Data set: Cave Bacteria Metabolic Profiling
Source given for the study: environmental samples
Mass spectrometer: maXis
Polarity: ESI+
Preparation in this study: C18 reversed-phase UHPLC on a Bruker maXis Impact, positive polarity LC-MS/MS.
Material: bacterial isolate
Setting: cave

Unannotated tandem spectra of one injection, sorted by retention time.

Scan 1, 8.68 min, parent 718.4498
    718.4478:100.0
    658.4300:24.9
    316.1565:12.5
    659.4290:12.5
    546.3001:11.4
    598.4018:8.1
    547.3113:7.9
    548.3135:6.9
    288.1535:6.1
    666.7250:5.6
    122.9741:5.5
    487.2858:5.5
    341.1778:5.4
    385.1318:5.4
    523.5525:5.4
    261.9514:5.3
    219.1802:5.2
    155.0884:5.0
    600.7749:5.0
    137.1320:5.0
    110.0749:4.8
    216.1216:4.8
    128.1052:4.7
    306.0551:4.7
    432.1779:4.7
    656.4279:4.7
    235.9756:4.6
    157.0576:4.5

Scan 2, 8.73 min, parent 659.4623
    117.0909:100.0
    447.2927:100.0
    389.2472:96.5
    505.3319:79.6
    115.0740:62.9
    175.1317:50.2
    331.2092:45.5
    563.3729:39.6
    564.3845:29.6
    621.4135:28.8
    619.3962:27.8
    448.2930:25.7
    176.1382:24.7
    233.1791:23.3
    390.2573:23.3
    371.2439:22.7
    313.1971:21.2
    445.2845:21.2
    108.0865:18.8
    388.2398:16.9
    87.0439:16.3
    429.2763:16.3
    503.3167:15.7
    262.1964:15.3
    332.2579:15.3
    620.4102:15.3
    187.1285:14.7
    372.2416:14.7

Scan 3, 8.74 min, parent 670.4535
    670.4559:100.0
    389.2531:7.7
    447.2925:7.1
    563.3766:7.1
    622.0265:6.6
    621.4191:5.6
    371.2404:4.8
    506.3384:4.5
    175.1312:4.4
    255.1546:4.2
    186.1269:4.0
    233.1740:3.6
    246.8121:3.2
    429.2830:3.2
    505.3374:3.0
    157.1217:2.8
    331.2158:2.8
    99.0818:2.8
    287.2405:2.8
    341.3141:2.8
    80.9475:2.7
    164.0085:2.7
    373.1768:2.7
    623.0308:2.7
    122.0261:2.7
    272.7317:2.7
    340.1950:2.7
    274.9223:2.6

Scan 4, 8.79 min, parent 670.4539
    670.4553:100.0
    622.0289:15.4
    211.1398:11.9
    563.3762:9.1
    381.2943:8.5
    505.3308:8.3
    623.0239:7.6
    389.2546:7.4
    607.4323:7.3
    448.2952:6.6
    667.3947:6.3
    668.3923:6.3
    447.2906:5.8
    133.0892:5.4
    321.2514:5.4
    332.2131:5.4
    175.1291:5.3
    293.2083:5.2
    351.2563:5.2
    168.0267:5.0
    255.1556:5.0
    169.0538:4.9
    177.1129:4.7
    365.1299:4.7
    387.2258:4.7
    414.3088:4.5
    186.1203:4.5
    625.3577:4.4

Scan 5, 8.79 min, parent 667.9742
    622.0289:100.0
    505.3290:36.2
    447.2942:24.4
    623.0392:23.9
    381.2901:20.5
    313.1995:17.8
    539.9917:16.5
    229.1577:15.6
    445.2751:14.9
    448.2928:13.9
    371.1889:13.8
    111.1265:13.6
    446.2833:13.6
    117.0899:13.4
    366.1466:13.2
    235.1458:13.0
    424.2234:13.0
    573.8920:13.0
    300.9855:12.7
    305.8954:12.5
    624.0325:12.5
    622.1706:12.3
    336.1302:12.1
    155.1133:11.9
    202.1138:11.9
    333.2175:11.7
    503.3203:11.6
    278.1483:11.4

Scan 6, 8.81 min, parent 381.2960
    296.3332:100.0
    338.3454:84.0
    321.3136:82.4
    212.2352:67.2
    179.0199:64.1
    214.2512:52.7
    305.0647:52.7
    239.0389:51.9
    111.0800:51.1
    343.2295:51.1
    250.0921:50.4
    270.8175:50.4
    277.1246:50.4
    165.1455:49.6
    177.1642:48.9
    179.1103:48.9
    295.9920:47.3
    365.0915:47.3
    274.2302:46.6
    299.8207:46.6
    163.1495:45.0
    125.1015:44.3
    149.1363:44.3
    183.1471:44.3
    189.0118:44.3
    191.1784:44.3
    107.0876:43.5
    156.1323:42.7

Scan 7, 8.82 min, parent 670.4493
    670.4511:100.0
    622.0300:56.9
    109.0990:20.0
    187.0194:19.7
    390.2392:17.7
    563.3740:16.3
    474.1635:16.1
    87.0438:15.6
    343.3032:15.2
    447.2934:15.2
    382.2932:14.7
    271.2626:14.5
    171.0495:13.8
    229.1589:13.8
    255.1564:13.8
    220.1317:13.6
    391.3145:13.6
    130.0473:13.1
    476.0135:13.1
    233.1232:12.9
    365.1365:12.9
    217.1514:12.7
    393.2843:12.7
    558.0173:12.7
    119.0471:12.5
    375.3181:12.5
    187.1092:12.2
    248.9774:12.2

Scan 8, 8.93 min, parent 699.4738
    699.4757:100.0
    186.1205:8.0
    117.0887:7.9
    563.3693:6.4
    448.2920:5.9
    345.2427:5.8
    343.2245:5.3
    175.1303:5.1
    679.4456:5.1
    335.2117:5.0
    118.0557:4.8
    509.4516:4.8
    244.1611:4.8
    119.0925:4.6
    389.2519:4.6
    271.1444:4.6
    87.0474:4.5
    366.1363:4.4
    398.9847:4.4
    90.0720:4.3
    309.1399:4.2
    564.3891:4.1
    331.2078:4.1
    473.1506:4.0
    697.3970:4.0
    161.1340:3.9
    286.8185:3.8
    339.2368:3.8

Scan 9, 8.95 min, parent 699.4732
    699.4728:100.0
    447.2911:14.1
    389.2490:9.8
    175.1286:7.8
    563.3663:6.8
    429.2770:6.0
    373.2332:5.4
    390.2582:5.2
    215.1498:5.1
    331.2046:4.9
    679.4591:4.8
    564.3640:4.7
    233.1713:4.1
    621.4196:4.1
    138.1392:4.1
    371.2314:4.1
    235.1545:3.8
    485.0584:3.7
    175.1735:3.7
    463.1815:3.7
    117.0947:3.6
    326.2146:3.6
    634.2153:3.6
    164.0156:3.5
    332.1108:3.5
    343.2427:3.5
    186.1286:3.4
    325.2137:3.4

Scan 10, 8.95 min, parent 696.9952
    389.2460:100.0
    175.1318:41.6
    117.0897:40.7
    563.3723:39.6
    447.2885:36.4
    523.4709:33.5
    621.4175:32.7
    506.3379:31.0
    505.3294:28.4
    383.2999:27.8
    487.3161:24.1
    343.1922:23.8
    285.8144:22.9
    448.2873:21.8
    108.0900:21.5
    680.4650:21.2
    564.3818:20.1
    155.0090:19.8
    421.2878:19.8
    184.0760:19.2
    118.0936:18.9
    186.1214:18.9
    237.2594:18.6
    301.1434:18.6
    173.9339:18.3
    581.2950:18.3
    313.1961:18.1
    215.1726:17.8

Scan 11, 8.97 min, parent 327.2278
    327.2281:100.0
    109.0697:14.0
    181.1241:9.5
    103.0761:9.3
    115.0514:9.0
    211.1403:9.0
    169.1180:8.9
    216.8915:8.9
    122.0630:8.7
    282.1899:8.3
    251.1713:8.2
    107.0859:7.9
    129.1261:7.8
    148.0892:7.5
    325.2163:7.5
    251.1364:7.4
    124.0829:7.2
    167.1437:7.1
    215.8831:7.1
    226.8917:7.1
    284.2941:7.1
    285.2702:7.1
    159.1292:6.9
    295.1303:6.9
    163.1436:6.7
    267.1662:6.7
    168.1474:6.5
    312.1947:6.5

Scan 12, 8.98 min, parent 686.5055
    175.1333:100.0
    389.2467:94.4
    447.2891:92.3
    505.3304:92.0
    563.3781:75.2
    117.0912:74.7
    679.4516:52.8
    487.3226:50.1
    621.4186:47.2
    115.0776:44.8
    313.1978:41.9
    371.2394:41.6
    564.3817:41.1
    331.2062:39.7
    157.1214:34.1
    680.4630:30.4
    190.9045:28.8
    622.4203:28.3
    233.1729:28.0
    251.1804:26.4
    545.3687:26.4
    448.2933:26.1
    186.1231:25.3
    619.3927:24.5
    309.2235:22.7
    429.7053:20.0
    139.0705:19.7
    373.2677:19.2

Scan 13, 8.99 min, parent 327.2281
    327.2278:100.0
    167.0672:11.7
    97.1108:10.6
    285.2736:10.4
    325.2162:9.8
    165.1273:9.7
    84.0908:9.4
    97.0677:9.4
    227.0295:8.7
    148.0870:8.6
    231.0635:8.6
    93.0677:8.5
    124.1117:8.5
    182.8832:8.2
    221.2297:8.2
    298.3008:8.2
    107.0941:7.9
    184.8859:7.9
    202.1895:7.7
    264.1076:7.7
    300.0887:7.7
    137.1224:7.5
    149.1361:7.5
    167.1462:7.4
    267.2015:7.4
    143.0911:7.3
    77.0484:7.1
    184.0921:7.1

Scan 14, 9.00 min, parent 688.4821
    505.3346:100.0
    175.1340:85.9
    447.2933:83.6
    621.4103:80.2
    389.2493:69.7
    563.3715:63.8
    233.1700:59.9
    313.1974:50.5
    117.0922:40.1
    331.2101:38.0
    503.3175:37.5
    680.4615:27.5
    679.4595:26.9
    115.0764:26.7
    162.9050:26.0
    619.3994:25.2
    327.2325:23.2
    371.2433:22.2
    186.1286:21.1
    446.2736:20.7
    354.2682:20.5
    469.3143:20.5
    291.2163:19.6
    678.4646:19.2
    363.2456:18.8
    448.2926:18.6
    97.0618:18.3
    187.0979:18.1

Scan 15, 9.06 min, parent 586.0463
    558.0133:100.0
    586.0438:61.4
    301.1421:32.6
    349.9588:20.3
    93.0733:19.9
    475.9931:19.3
    559.0121:18.9
    205.1311:15.0
    278.1806:14.6
    496.0025:14.2
    351.9549:14.0
    149.0584:13.8
    321.2430:13.8
    168.9706:13.6
    373.2331:13.6
    191.9562:13.1
    330.0095:13.1
    103.0055:12.7
    238.0438:12.7
    363.2587:12.3
    329.9743:12.1
    332.9590:12.1
    161.0608:11.7
    210.0455:11.7
    264.1431:11.7
    418.1277:11.7
    248.9832:11.2
    529.3710:11.2

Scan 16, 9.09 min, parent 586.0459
    558.0126:100.0
    586.0418:50.3
    559.0145:19.9
    301.1393:17.8
    393.9744:17.1
    285.9488:15.5
    258.1302:13.3
    129.1058:12.2
    349.9716:11.8
    295.2465:10.8
    379.2672:10.8
    483.4050:10.2
    475.9920:9.6
    268.1838:9.4
    262.7623:9.1
    233.0621:9.0
    244.1517:9.0
    217.0427:8.7
    274.9307:8.7
    417.1244:8.7
    458.0032:8.7
    149.1361:8.6
    199.1233:8.6
    125.9900:8.4
    190.8936:8.4
    220.1756:8.4
    148.9856:8.1
    168.0031:8.1

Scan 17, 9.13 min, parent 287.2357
    287.2326:100.0
    133.0991:34.2
    147.1152:33.6
    107.0852:31.3
    175.1461:30.3
    269.2269:26.9
    189.1612:26.3
    93.0706:25.9
    285.2997:25.7
    187.1480:23.8
    131.0852:21.5
    135.1159:20.4
    259.2019:20.0
    119.0847:19.2
    135.0799:19.2
    123.0819:18.3
    157.1003:17.7
    161.1295:16.1
    203.1428:16.1
    117.0664:15.5
    173.1328:14.9
    285.2209:14.9
    147.0810:14.6
    203.1762:14.4
    271.2451:14.4
    121.0996:14.1
    143.0805:13.9
    123.1139:13.8

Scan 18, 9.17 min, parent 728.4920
    728.4917:100.0
    117.0915:13.9
    447.2917:13.4
    389.2453:12.0
    505.3302:10.0
    537.4858:7.8
    233.1743:6.8
    186.1204:6.2
    175.1330:6.1
    115.0751:6.0
    506.3410:5.8
    165.1682:5.3
    679.4593:5.0
    563.3667:4.9
    99.0814:4.8
    589.6829:4.4
    351.2545:4.2
    131.0350:4.1
    211.1532:4.1
    206.1430:4.0
    157.1222:4.0
    311.1315:4.0
    273.1911:3.9
    514.2766:3.9
    621.4267:3.9
    393.0432:3.9
    255.1603:3.8
    215.1609:3.6

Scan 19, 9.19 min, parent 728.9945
    728.9943:100.0
    563.3660:12.5
    389.2470:9.2
    117.0904:8.4
    505.3338:8.3
    175.1328:8.0
    157.0990:7.3
    503.3083:6.6
    99.0800:6.0
    447.2888:5.8
    679.4534:5.7
    561.3543:5.2
    195.0016:5.1
    115.0742:5.0
    255.1549:4.8
    537.4888:4.7
    621.4137:4.6
    313.1990:4.3
    311.2891:4.2
    206.1458:4.1
    179.8609:4.0
    251.1253:3.9
    137.1130:3.8
    177.1165:3.6
    233.1719:3.6
    344.2311:3.6
    376.2150:3.5
    385.7826:3.5

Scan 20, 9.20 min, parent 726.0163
    117.0903:100.0
    233.1745:84.3
    447.2910:75.5
    389.2469:66.7
    563.3823:53.7
    505.3257:53.3
    175.1333:49.4
    291.2213:48.3
    115.0762:46.4
    157.1210:42.9
    331.2087:42.5
    453.3526:42.5
    603.4511:42.1
    621.4083:41.8
    679.4595:37.2
    166.1377:33.7
    429.2804:33.0
    565.3840:31.8
    448.2978:31.4
    712.4528:31.4
    206.1429:30.6
    118.1004:30.3
    390.2462:30.3
    603.4072:30.3
    677.9902:29.9
    186.1216:29.5
    97.0696:29.1
    487.3152:28.7

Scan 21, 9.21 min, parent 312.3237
    312.3242:100.0
    310.3090:38.8
    248.1212:8.0
    91.0612:7.6
    210.0366:7.6
    215.2073:7.5
    97.0950:7.4
    247.0578:7.3
    223.0129:7.2
    116.1090:7.0
    186.1378:6.7
    270.7775:6.7
    149.0655:6.5
    247.1455:6.3
    171.1114:6.2
    195.0989:6.2
    102.0879:6.1
    166.1069:6.1
    245.0374:6.1
    253.8651:6.1
    123.0443:5.9
    147.0773:5.9
    201.2576:5.9
    236.0665:5.9
    149.1359:5.8
    219.2060:5.8
    227.0951:5.6
    170.1507:5.5

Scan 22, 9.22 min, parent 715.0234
    117.0888:100.0
    447.2892:82.7
    505.3312:53.6
    621.4150:48.5
    175.1304:47.4
    389.2467:46.2
    563.3759:44.0
    157.1217:40.0
    233.1758:38.2
    679.4525:36.6
    680.4509:32.9
    162.9084:26.7
    506.3379:25.9
    166.1267:25.1
    313.1930:25.1
    331.2094:25.1
    430.2805:21.1
    445.2738:21.1
    115.0755:20.9
    291.2160:18.9
    87.0472:17.5
    211.1414:17.3
    429.2812:17.3
    661.4483:17.3
    503.3161:16.8
    371.2469:16.0
    448.2863:15.8
    85.1035:15.2

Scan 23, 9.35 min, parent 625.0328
    622.0280:100.0
    623.0294:31.5
    540.0039:12.0
    477.9863:5.1
    558.0148:3.6

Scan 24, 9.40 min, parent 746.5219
    117.0899:100.0
    447.2900:79.3
    505.3340:58.2
    389.2486:54.5
    175.1315:47.7
    233.1754:44.8
    186.1242:38.5
    737.4958:35.8
    115.0743:35.3
    679.4561:33.7
    157.1234:30.7
    563.3725:29.9
    255.1591:28.8
    371.2408:26.7
    621.4108:25.9
    313.1964:23.2
    197.1132:22.4
    564.3875:20.5
    390.2496:18.0
    506.3472:17.8
    466.8024:17.5
    503.3156:17.5
    215.1661:17.3
    680.4590:16.7
    193.1426:16.5
    561.3568:15.3
    99.0801:14.8
    331.2096:14.8

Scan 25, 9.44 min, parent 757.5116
    757.5134:100.0
    365.1298:18.4
    117.0906:11.2
    505.3322:10.0
    447.2918:7.4
    413.2624:6.3
    115.0768:6.3
    366.1380:6.2
    389.2466:6.2
    175.1283:5.8
    563.3732:5.8
    679.4548:5.4
    755.4463:5.2
    301.1326:5.1
    506.3325:5.1
    313.1927:4.9
    414.2616:4.5
    157.1194:4.5
    331.2042:3.8
    97.1028:3.7
    290.1721:3.6
    738.4924:3.5
    429.2804:3.4
    354.2303:3.4
    696.4039:3.3
    313.2242:3.1
    564.3838:3.1
    180.0767:3.1

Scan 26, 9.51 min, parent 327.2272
    327.2264:100.0
    256.2616:25.4
    86.0985:11.6
    325.2166:11.2
    325.3208:11.1
    202.1666:10.9
    93.0714:10.5
    325.2706:10.2
    275.1221:10.1
    143.0458:9.9
    150.0257:9.3
    210.8844:9.3
    162.9099:9.2
    192.8703:9.2
    283.1386:9.2
    133.9773:9.1
    163.1450:9.1
    185.1299:8.9
    213.0200:8.9
    229.1907:8.9
    111.1155:8.8
    187.8107:8.8
    309.2092:8.8
    116.9672:8.5
    283.2992:8.5
    95.0858:8.2
    187.1440:8.2
    199.1342:8.2

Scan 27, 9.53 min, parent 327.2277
    327.2275:100.0
    325.3281:20.5
    81.0706:18.5
    325.2114:15.7
    125.0959:9.7
    97.1028:9.2
    95.0864:9.0
    83.0857:8.9
    202.1357:8.6
    115.9668:8.4
    256.2622:7.8
    168.0621:7.7
    216.0771:7.5
    312.2646:7.5
    156.1343:7.4
    203.8886:7.4
    163.1510:7.3
    187.1168:7.3
    254.1248:7.3
    273.1836:7.0
    284.1449:6.9
    284.1932:6.9
    189.1260:6.6
    284.2892:6.6
    109.1014:6.4
    156.0697:6.4
    177.1334:6.3
    213.1622:6.3

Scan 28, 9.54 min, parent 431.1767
    431.1763:100.0
    415.1402:13.9
    97.0656:10.9
    86.1003:9.8
    384.3352:9.3
    395.3752:8.7
    214.9821:8.6
    267.1135:8.6
    153.0500:8.3
    393.2358:8.3
    185.1290:8.1
    246.0465:8.1
    338.3555:8.0
    257.2173:7.7
    145.9033:7.5
    164.9816:7.5
    183.0820:7.5
    383.7820:7.5
    263.1971:7.4
    281.1754:7.4
    353.2359:7.2
    359.2574:7.2
    173.0566:7.1
    265.1417:7.1
    230.8156:7.0
    131.0826:6.9
    161.0555:6.9
    227.1757:6.9

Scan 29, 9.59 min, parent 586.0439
    558.0145:100.0
    586.0439:42.1
    475.9937:27.1
    413.9771:26.0
    269.9375:15.1
    559.0193:14.3
    351.9613:13.3
    331.9493:12.5
    204.9657:12.4
    128.9814:12.1
    455.9818:10.9
    211.2048:10.0
    228.1417:9.5
    144.0054:9.2
    175.0075:9.0
    494.0013:9.0
    373.9595:8.9
    207.0941:8.7
    187.0732:8.6
    146.0930:8.4
    504.0260:8.4
    538.0317:8.4
    129.9426:8.2
    495.9857:8.2
    583.9185:8.2
    198.1201:8.0
    288.2386:8.0
    165.0633:7.8

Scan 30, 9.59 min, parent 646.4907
    646.4890:100.0
    507.4328:42.5
    508.4360:11.3
    321.2322:9.4
    297.0966:7.7
    121.1050:7.4
    111.1197:7.2
    334.1165:6.7
    343.2284:6.7
    253.2256:6.6
    271.2419:6.5
    137.1362:6.3
    327.2259:6.3
    178.0658:6.2
    239.2348:6.1
    362.6864:6.1
    119.0792:5.9
    421.3197:5.8
    107.0878:5.7
    123.1104:5.7
    147.1157:5.6
    326.1494:5.6
    643.4654:5.5
    264.1201:5.4
    268.8120:5.4
    282.1467:5.4
    260.1191:5.3
    263.2293:5.3
